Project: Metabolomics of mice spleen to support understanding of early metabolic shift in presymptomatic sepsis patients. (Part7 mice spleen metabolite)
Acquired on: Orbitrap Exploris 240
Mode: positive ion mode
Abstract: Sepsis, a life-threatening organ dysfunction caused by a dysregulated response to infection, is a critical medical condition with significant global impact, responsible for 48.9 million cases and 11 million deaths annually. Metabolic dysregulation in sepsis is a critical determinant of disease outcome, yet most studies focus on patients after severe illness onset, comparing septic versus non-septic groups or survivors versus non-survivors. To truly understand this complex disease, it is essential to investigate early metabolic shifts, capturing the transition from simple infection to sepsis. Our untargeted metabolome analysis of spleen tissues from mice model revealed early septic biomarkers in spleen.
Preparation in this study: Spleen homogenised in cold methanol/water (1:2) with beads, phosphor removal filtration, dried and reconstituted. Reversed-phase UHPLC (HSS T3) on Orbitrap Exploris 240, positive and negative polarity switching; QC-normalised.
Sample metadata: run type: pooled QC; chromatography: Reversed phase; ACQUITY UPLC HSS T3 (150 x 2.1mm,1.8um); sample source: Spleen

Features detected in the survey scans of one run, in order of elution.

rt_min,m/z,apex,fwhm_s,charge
7.05,111.117,5.0e5,3,-
7.05,69.070,4.2e5,3,-
7.06,342.239,9.4e5,3,-
7.06,203.121,6.2e5,3,-
7.06,730.875,4.7e5,2,-
7.06,803.862,4.3e5,3,-
7.06,803.664,3.7e5,5,-
7.06,730.966,3.7e5,3,-
7.06,141.091,2.8e5,7,-
7.07,630.928,1.9e6,3,-
7.07,631.129,1.7e6,3,-
7.07,631.330,1.2e6,3,-
7.07,467.301,9.7e5,3,-
7.07,631.530,5.5e5,3,-
7.07,730.784,4.3e5,4,-
7.07,453.344,4.3e5,3,-
7.07,730.695,3.9e5,3,-
7.07,803.762,3.7e5,4,-
7.07,794.155,3.1e5,3,-
7.08,630.728,1.1e6,3,-
7.08,311.142,9.9e5,3,-
7.08,766.058,7.6e5,3,3
7.08,919.267,6.7e5,3,-
7.08,919.066,6.6e5,3,-
7.08,881.978,5.0e5,3,2
7.08,765.890,4.9e5,3,3
7.08,918.866,4.7e5,3,-
7.08,751.552,4.0e5,3,-
7.08,595.649,3.7e5,3,-
7.08,919.466,3.2e5,4,-
7.08,761.944,2.8e5,2,-
7.09,769.243,1.8e6,3,1
7.09,845.966,1.7e6,4,-
7.09,769.152,1.6e6,4,1
7.09,769.334,1.5e6,3,1
7.09,769.061,1.5e6,4,-
7.09,846.167,1.4e6,4,-
7.09,845.867,1.2e6,4,2
7.09,768.970,1.1e6,4,-
7.09,489.315,1.0e6,3,2
7.09,443.323,1.0e6,3,-
7.09,845.766,8.5e5,3,2
7.09,484.313,7.7e5,3,-
7.09,770.517,7.6e5,4,-
7.09,939.850,7.5e5,3,-
7.09,769.516,7.0e5,4,-
7.09,846.467,6.9e5,5,1
7.09,705.139,6.5e5,3,1
7.09,358.270,6.0e5,5,-
7.09,706.225,5.6e5,2,3
7.09,770.699,5.5e5,3,-
7.09,705.056,5.5e5,3,3
7.09,939.739,5.1e5,5,3
7.09,847.268,4.9e5,3,1
7.09,506.295,4.9e5,3,-
7.09,705.224,4.9e5,4,-
7.09,706.476,4.8e5,3,2
7.09,706.308,4.6e5,3,-
7.09,939.628,4.5e5,3,3
7.09,770.791,4.4e5,3,-
7.09,847.567,4.4e5,3,-
7.09,846.668,4.2e5,2,-
7.09,770.969,3.8e5,3,-
7.09,848.164,3.5e5,4,-
7.09,819.248,3.5e5,4,-
7.09,845.666,3.5e5,5,-
7.09,774.145,3.4e5,3,-
7.09,772.604,3.1e5,3,-
7.09,846.567,3.1e5,3,-
7.09,769.698,2.9e5,4,-
7.09,768.879,2.8e5,3,1
7.11,281.184,2.2e6,4,1
7.11,846.066,1.7e6,4,-
7.11,769.425,1.2e6,4,1
7.11,770.608,7.6e5,3,-
7.11,578.298,7.4e5,3,1
7.11,600.280,7.3e5,4,1
7.11,88.022,6.9e5,3,-
7.11,806.168,5.8e5,3,2
7.11,769.608,5.4e5,4,-
7.11,847.367,5.0e5,3,1
7.11,706.392,4.7e5,3,2
7.11,645.136,4.2e5,3,-
7.11,645.336,3.5e5,2,-
7.11,704.973,3.5e5,4,3
7.11,805.917,3.4e5,4,2
7.11,940.183,3.2e5,5,-
7.11,778.064,3.1e5,3,-
7.11,771.062,3.0e5,3,-
7.11,778.231,3.0e5,4,-
7.12,511.328,8.1e5,3,2
7.12,228.232,7.2e5,3,-
7.12,285.131,4.3e5,3,-
7.12,167.107,3.6e5,21,-
7.12,721.423,3.5e5,3,3
7.12,245.138,3.5e5,2,-
7.13,241.204,2.2e6,3,2
7.13,366.236,9.9e5,3,-
7.13,213.160,4.6e5,4,-
7.14,344.255,2.7e6,3,1
